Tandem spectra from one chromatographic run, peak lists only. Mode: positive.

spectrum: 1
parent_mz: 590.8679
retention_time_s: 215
| MZ | int |
| ---: | ---: |
| 87.0421 | 15 |
| 89.0585 | 100 |
| 103.0398 | 12 |
| 133.0849 | 93 |
| 144.0775 | 20 |
| 166.0870 | 27 |
| 175.0972 | 18 |
| 177.1112 | 44 |
| 199.1242 | 18 |
| 208.1359 | 15 |
| 210.1151 | 18 |
| 221.1384 | 49 |
| 232.1303 | 13 |
| 265.1625 | 22 |
| 295.6887 | 14 |
| 309.1891 | 15 |
| 589.3167 | 43 |
| 590.8676 | 19 |

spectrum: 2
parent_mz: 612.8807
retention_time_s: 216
| MZ | int |
| ---: | ---: |
| 87.0411 | 11 |
| 89.0587 | 81 |
| 133.0849 | 100 |
| 166.0906 | 28 |
| 177.1107 | 37 |
| 188.1008 | 35 |
| 210.1151 | 40 |
| 221.1375 | 41 |
| 232.1304 | 24 |
| 243.1468 | 17 |
| 276.1597 | 17 |
| 343.1753 | 12 |
| 344.1714 | 23 |
| 468.2466 | 39 |
| 593.3272 | 32 |
| 594.3322 | 16 |
| 611.3287 | 39 |
| 612.8876 | 34 |

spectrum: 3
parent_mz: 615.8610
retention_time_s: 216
| MZ | int |
| ---: | ---: |
| 87.0433 | 18 |
| 89.0585 | 68 |
| 133.0853 | 100 |
| 177.1106 | 30 |
| 188.1052 | 31 |
| 199.1242 | 24 |
| 210.1174 | 17 |
| 221.1404 | 31 |
| 232.1284 | 18 |
| 243.1602 | 21 |
| 245.9327 | 22 |
| 254.1432 | 21 |
| 276.1549 | 26 |
| 287.9510 | 15 |
| 298.1735 | 20 |
| 309.1927 | 22 |
| 540.0079 | 17 |
| 613.3744 | 17 |

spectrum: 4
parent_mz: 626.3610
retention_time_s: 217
| MZ | int |
| ---: | ---: |
| 89.0587 | 8 |
| 133.0843 | 14 |
| 177.1108 | 10 |
| 199.1233 | 6 |
| 221.1378 | 7 |
| 245.9345 | 4 |
| 265.1638 | 3 |
| 331.9535 | 6 |
| 393.9724 | 3 |
| 478.9931 | 5 |
| 540.0126 | 3 |
| 540.9989 | 7 |
| 615.3615 | 5 |
| 622.0292 | 4 |
| 623.0322 | 100 |
| 623.8716 | 11 |
| 624.0338 | 26 |
| 624.3747 | 7 |

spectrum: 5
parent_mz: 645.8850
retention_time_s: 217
| MZ | int |
| ---: | ---: |
| 89.0580 | 29 |
| 133.0852 | 48 |
| 177.1118 | 21 |
| 178.1147 | 6 |
| 188.1030 | 13 |
| 221.1405 | 16 |
| 266.1583 | 6 |
| 634.8918 | 22 |
| 635.3970 | 13 |
| 635.8998 | 8 |
| 637.3681 | 26 |
| 637.8820 | 27 |
| 638.3770 | 9 |
| 643.2574 | 6 |
| 643.4083 | 38 |
| 643.9096 | 21 |
| 644.0065 | 39 |
| 645.8860 | 100 |

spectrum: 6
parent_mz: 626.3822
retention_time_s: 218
| MZ | int |
| ---: | ---: |
| 89.0583 | 10 |
| 133.0849 | 9 |
| 177.1127 | 8 |
| 199.1248 | 5 |
| 212.9147 | 4 |
| 221.1367 | 7 |
| 243.1529 | 4 |
| 243.9377 | 4 |
| 244.9258 | 4 |
| 245.9341 | 8 |
| 265.1643 | 4 |
| 476.9929 | 4 |
| 478.9873 | 3 |
| 541.0129 | 7 |
| 559.0245 | 4 |
| 622.0297 | 7 |
| 623.0334 | 100 |
| 624.0342 | 36 |

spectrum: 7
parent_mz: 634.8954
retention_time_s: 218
| MZ | int |
| ---: | ---: |
| 89.0594 | 37 |
| 117.0891 | 16 |
| 124.0805 | 27 |
| 131.0694 | 17 |
| 133.0869 | 100 |
| 134.0872 | 26 |
| 155.0902 | 14 |
| 177.1104 | 44 |
| 188.1026 | 30 |
| 199.1259 | 18 |
| 210.1164 | 25 |
| 221.1398 | 33 |
| 276.1640 | 15 |
| 604.3412 | 17 |
| 615.8906 | 16 |
| 632.3145 | 15 |
| 633.3417 | 32 |
| 634.8958 | 15 |

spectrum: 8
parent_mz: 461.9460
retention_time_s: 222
| MZ | int |
| ---: | ---: |
| 87.0424 | 13 |
| 89.0587 | 100 |
| 102.0672 | 21 |
| 124.0791 | 42 |
| 133.0856 | 93 |
| 134.0925 | 8 |
| 142.0925 | 7 |
| 144.0775 | 12 |
| 155.0965 | 35 |
| 166.0893 | 23 |
| 177.1140 | 34 |
| 183.1199 | 9 |
| 189.0409 | 7 |
| 201.1133 | 8 |
| 221.1238 | 7 |
| 254.1427 | 7 |
| 287.1650 | 7 |
| 327.1920 | 8 |

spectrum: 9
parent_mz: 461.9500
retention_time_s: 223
| MZ | int |
| ---: | ---: |
| 80.0541 | 10 |
| 85.0658 | 10 |
| 87.0410 | 33 |
| 87.9051 | 14 |
| 89.0582 | 69 |
| 102.0663 | 55 |
| 124.0800 | 46 |
| 133.0854 | 100 |
| 146.0938 | 42 |
| 155.0978 | 35 |
| 168.1076 | 16 |
| 177.1148 | 64 |
| 199.1219 | 27 |
| 219.0714 | 10 |
| 221.1314 | 19 |
| 239.1530 | 10 |
| 353.2131 | 12 |
| 380.1948 | 11 |

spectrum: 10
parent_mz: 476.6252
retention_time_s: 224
| MZ | int |
| ---: | ---: |
| 80.0535 | 22 |
| 89.0585 | 100 |
| 102.0670 | 44 |
| 124.0809 | 35 |
| 133.0860 | 97 |
| 144.0772 | 10 |
| 146.0898 | 13 |
| 147.0964 | 7 |
| 155.0981 | 38 |
| 166.0876 | 9 |
| 175.0937 | 10 |
| 177.1128 | 58 |
| 178.1114 | 11 |
| 188.1050 | 10 |
| 199.1232 | 11 |
| 210.9775 | 9 |
| 221.1380 | 12 |
| 271.1270 | 8 |

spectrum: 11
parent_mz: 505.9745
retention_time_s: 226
| MZ | int |
| ---: | ---: |
| 80.0535 | 22 |
| 89.0585 | 95 |
| 102.0629 | 14 |
| 124.0810 | 39 |
| 133.0848 | 100 |
| 146.0921 | 34 |
| 150.1083 | 8 |
| 155.0989 | 65 |
| 177.1090 | 66 |
| 188.1039 | 36 |
| 199.1247 | 14 |
| 210.1141 | 15 |
| 221.1412 | 24 |
| 222.1414 | 16 |
| 232.1302 | 9 |
| 233.1560 | 9 |
| 243.1550 | 11 |
| 265.1604 | 11 |

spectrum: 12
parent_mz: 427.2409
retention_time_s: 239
| MZ | int |
| ---: | ---: |
| 99.0766 | 8 |
| 117.0714 | 7 |
| 123.1159 | 7 |
| 160.9717 | 8 |
| 199.1258 | 8 |
| 215.1099 | 8 |
| 218.0797 | 9 |
| 225.8625 | 7 |
| 253.1963 | 8 |
| 280.7038 | 10 |
| 291.2281 | 9 |
| 339.1873 | 7 |
| 360.9766 | 7 |
| 370.1655 | 7 |
| 425.0759 | 9 |
| 425.1841 | 10 |
| 425.2242 | 18 |
| 427.2445 | 100 |

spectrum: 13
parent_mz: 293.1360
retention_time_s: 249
| MZ | int |
| ---: | ---: |
| 117.0656 | 6 |
| 140.0608 | 7 |
| 164.9893 | 5 |
| 166.0856 | 6 |
| 169.0193 | 5 |
| 174.8980 | 5 |
| 184.9868 | 6 |
| 205.1535 | 5 |
| 211.1350 | 5 |
| 233.1152 | 14 |
| 236.9607 | 6 |
| 238.9931 | 4 |
| 250.0538 | 6 |
| 262.8529 | 5 |
| 266.1360 | 6 |
| 271.8420 | 6 |
| 273.1867 | 5 |
| 293.1379 | 100 |

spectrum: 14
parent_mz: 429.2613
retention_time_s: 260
| MZ | int |
| ---: | ---: |
| 130.1050 | 5 |
| 213.0704 | 5 |
| 251.1741 | 4 |
| 273.2138 | 4 |
| 295.1512 | 4 |
| 296.1655 | 5 |
| 309.0361 | 4 |
| 339.2398 | 4 |
| 361.1042 | 4 |
| 374.2743 | 4 |
| 376.2852 | 4 |
| 377.2421 | 4 |
| 404.8299 | 4 |
| 410.1786 | 4 |
| 426.0892 | 4 |
| 427.1979 | 14 |
| 427.2448 | 85 |
| 429.2569 | 100 |

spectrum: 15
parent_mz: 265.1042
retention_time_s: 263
| MZ | int |
| ---: | ---: |
| 115.1082 | 4 |
| 139.1073 | 4 |
| 154.9416 | 4 |
| 236.1191 | 6 |
| 263.2342 | 5 |
| 265.1051 | 100 |

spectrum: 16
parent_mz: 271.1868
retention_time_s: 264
| MZ | int |
| ---: | ---: |
| 102.0302 | 13 |
| 123.1201 | 8 |
| 183.0751 | 9 |
| 188.1507 | 5 |
| 196.0262 | 7 |
| 203.0788 | 8 |
| 243.1212 | 9 |
| 247.1637 | 7 |
| 271.1867 | 100 |

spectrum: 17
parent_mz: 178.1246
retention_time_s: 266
| MZ | int |
| ---: | ---: |
| 92.0582 | 10 |
| 119.0480 | 15 |
| 159.9898 | 8 |
| 160.0755 | 7 |
| 178.1217 | 100 |

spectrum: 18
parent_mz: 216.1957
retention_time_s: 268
| MZ | int |
| ---: | ---: |
| 87.0495 | 13 |
| 121.0999 | 5 |
| 135.9259 | 8 |
| 143.0001 | 5 |
| 156.1758 | 21 |
| 174.1826 | 77 |
| 175.1562 | 12 |
| 175.1828 | 19 |
| 176.9491 | 7 |
| 176.9675 | 6 |
| 198.1878 | 6 |
| 199.1965 | 7 |
| 205.0788 | 10 |
| 216.1934 | 100 |

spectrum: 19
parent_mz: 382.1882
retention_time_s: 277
| MZ | int |
| ---: | ---: |
| 109.0256 | 25 |
| 121.1048 | 33 |
| 141.0794 | 35 |
| 149.0964 | 40 |
| 161.1333 | 39 |
| 165.0755 | 25 |
| 175.1256 | 31 |
| 179.1394 | 23 |
| 197.1534 | 22 |
| 211.1685 | 22 |
| 253.1041 | 28 |
| 261.1148 | 21 |
| 263.2414 | 22 |
| 321.1642 | 100 |
| 321.1976 | 25 |
| 323.1530 | 64 |
| 342.0007 | 37 |
| 382.1924 | 69 |

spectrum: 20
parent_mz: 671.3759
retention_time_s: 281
| MZ | int |
| ---: | ---: |
| 97.0711 | 6 |
| 133.0844 | 6 |
| 276.8164 | 5 |
| 280.8310 | 6 |
| 398.2338 | 5 |
| 400.9988 | 5 |
| 415.0277 | 6 |
| 430.3016 | 6 |
| 505.4133 | 5 |
| 507.0655 | 5 |
| 525.3137 | 21 |
| 526.3337 | 8 |
| 589.0028 | 7 |
| 623.8338 | 6 |
| 657.6994 | 7 |
| 663.4792 | 6 |
| 667.8906 | 7 |
| 671.3807 | 100 |

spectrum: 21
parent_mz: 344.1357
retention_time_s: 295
| MZ | int |
| ---: | ---: |
| 79.0533 | 45 |
| 99.0806 | 60 |
| 101.0587 | 57 |
| 107.0842 | 38 |
| 185.0716 | 38 |
| 207.2165 | 45 |
| 209.1897 | 100 |
| 227.1711 | 42 |
| 251.2003 | 51 |
| 271.1150 | 45 |
| 279.1999 | 43 |
| 311.2133 | 47 |
| 311.2431 | 64 |
| 318.3356 | 57 |
| 319.1430 | 43 |
| 327.1952 | 49 |
| 339.3436 | 38 |
| 342.1923 | 45 |

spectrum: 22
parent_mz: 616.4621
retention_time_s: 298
| MZ | int |
| ---: | ---: |
| 175.1324 | 41 |
| 210.9172 | 26 |
| 227.9864 | 24 |
| 233.1750 | 28 |
| 245.9391 | 26 |
| 246.9194 | 38 |
| 247.9316 | 30 |
| 269.9396 | 33 |
| 274.9374 | 32 |
| 311.9409 | 25 |
| 329.9560 | 28 |
| 333.9470 | 27 |
| 351.9562 | 28 |
| 393.9728 | 57 |
| 477.9933 | 35 |
| 540.0037 | 49 |
| 599.4514 | 44 |
| 616.4677 | 100 |

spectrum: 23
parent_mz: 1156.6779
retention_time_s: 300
| MZ | int |
| ---: | ---: |
| 184.1676 | 10 |
| 201.1236 | 11 |
| 212.1641 | 21 |
| 232.0872 | 11 |
| 338.2074 | 12 |
| 356.2184 | 12 |
| 385.1721 | 17 |
| 425.2398 | 19 |
| 443.2448 | 22 |
| 444.2474 | 11 |
| 490.1866 | 11 |
| 538.3306 | 11 |
| 539.3275 | 14 |
| 752.4450 | 13 |
| 853.1432 | 11 |
| 858.4958 | 24 |
| 945.5312 | 27 |
| 1156.6846 | 100 |

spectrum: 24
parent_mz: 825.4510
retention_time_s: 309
| MZ | int |
| ---: | ---: |
| 89.0571 | 6 |
| 177.1004 | 5 |
| 193.0988 | 5 |
| 286.2770 | 6 |
| 287.2657 | 4 |
| 357.1482 | 11 |
| 409.2193 | 10 |
| 411.2017 | 6 |
| 415.2114 | 6 |
| 437.1522 | 5 |
| 437.1946 | 100 |
| 438.1912 | 13 |
| 439.2039 | 5 |
| 459.5619 | 5 |
| 599.2653 | 6 |
| 680.9972 | 4 |
| 779.2325 | 6 |
| 781.4265 | 5 |

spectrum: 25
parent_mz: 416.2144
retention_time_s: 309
| MZ | int |
| ---: | ---: |
| 119.0843 | 100 |
| 120.0876 | 11 |
| 133.0630 | 4 |
| 135.0786 | 25 |
| 136.0795 | 3 |
| 281.1417 | 4 |

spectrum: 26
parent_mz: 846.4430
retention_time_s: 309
| MZ | int |
| ---: | ---: |
| 81.0374 | 6 |
| 119.0841 | 100 |
| 129.0538 | 6 |
| 135.0793 | 37 |
| 136.0814 | 5 |
| 155.1058 | 5 |
| 207.1187 | 5 |
| 279.2210 | 5 |
| 281.1353 | 12 |
| 282.1493 | 4 |
| 295.1193 | 6 |
| 357.1490 | 6 |
| 415.2105 | 90 |
| 416.2140 | 33 |
| 417.2267 | 6 |
| 432.2387 | 47 |
| 433.2448 | 7 |
| 437.1911 | 67 |

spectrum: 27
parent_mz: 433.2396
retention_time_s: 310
| MZ | int |
| ---: | ---: |
| 111.0430 | 7 |
| 119.0849 | 100 |
| 120.0884 | 6 |
| 133.0647 | 6 |
| 135.0793 | 45 |
| 136.0844 | 3 |
| 147.0630 | 6 |
| 221.0845 | 4 |
| 263.1270 | 3 |
| 281.1389 | 24 |
| 296.1214 | 3 |
| 369.1439 | 3 |
| 405.1604 | 18 |
| 415.2111 | 43 |
| 416.2155 | 15 |
| 423.1711 | 4 |
| 428.1759 | 5 |
| 430.1337 | 5 |

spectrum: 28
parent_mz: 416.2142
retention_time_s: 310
| MZ | int |
| ---: | ---: |
| 107.0834 | 5 |
| 119.0848 | 100 |
| 120.0880 | 17 |
| 133.0630 | 5 |
| 135.0791 | 17 |
| 281.1335 | 4 |
| 391.1426 | 3 |
| 416.2095 | 4 |

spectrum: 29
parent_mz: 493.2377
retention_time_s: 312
| MZ | int |
| ---: | ---: |
| 93.0709 | 9 |
| 106.0485 | 9 |
| 109.1121 | 12 |
| 120.0812 | 9 |
| 175.1490 | 13 |
| 227.2036 | 8 |
| 228.1846 | 11 |
| 283.1122 | 8 |
| 412.9160 | 9 |
| 421.1308 | 20 |
| 422.1373 | 18 |
| 426.1396 | 22 |
| 433.2196 | 19 |
| 444.1535 | 21 |
| 446.1526 | 9 |
| 447.1069 | 9 |
| 471.1356 | 8 |
| 493.2382 | 100 |

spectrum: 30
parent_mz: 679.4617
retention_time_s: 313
| MZ | int |
| ---: | ---: |
| 146.0170 | 4 |
| 173.1308 | 4 |
| 195.1174 | 4 |
| 330.2224 | 5 |
| 335.1605 | 4 |
| 344.1346 | 6 |
| 353.1768 | 4 |
| 357.1471 | 7 |
| 359.1500 | 5 |
| 365.1365 | 4 |
| 365.2153 | 4 |
| 401.2096 | 5 |
| 411.2228 | 3 |
| 434.2528 | 4 |
| 600.3134 | 4 |
| 640.2907 | 5 |
| 676.4951 | 4 |
| 679.4604 | 100 |

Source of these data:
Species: Homo sapiens
Instrument: maXis impact HD
Method: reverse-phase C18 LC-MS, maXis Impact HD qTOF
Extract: 90% ethanol-water
Material: stool (fecal swab)
Dataset: American Gut Phase 1 - Metabolomics
MassIVE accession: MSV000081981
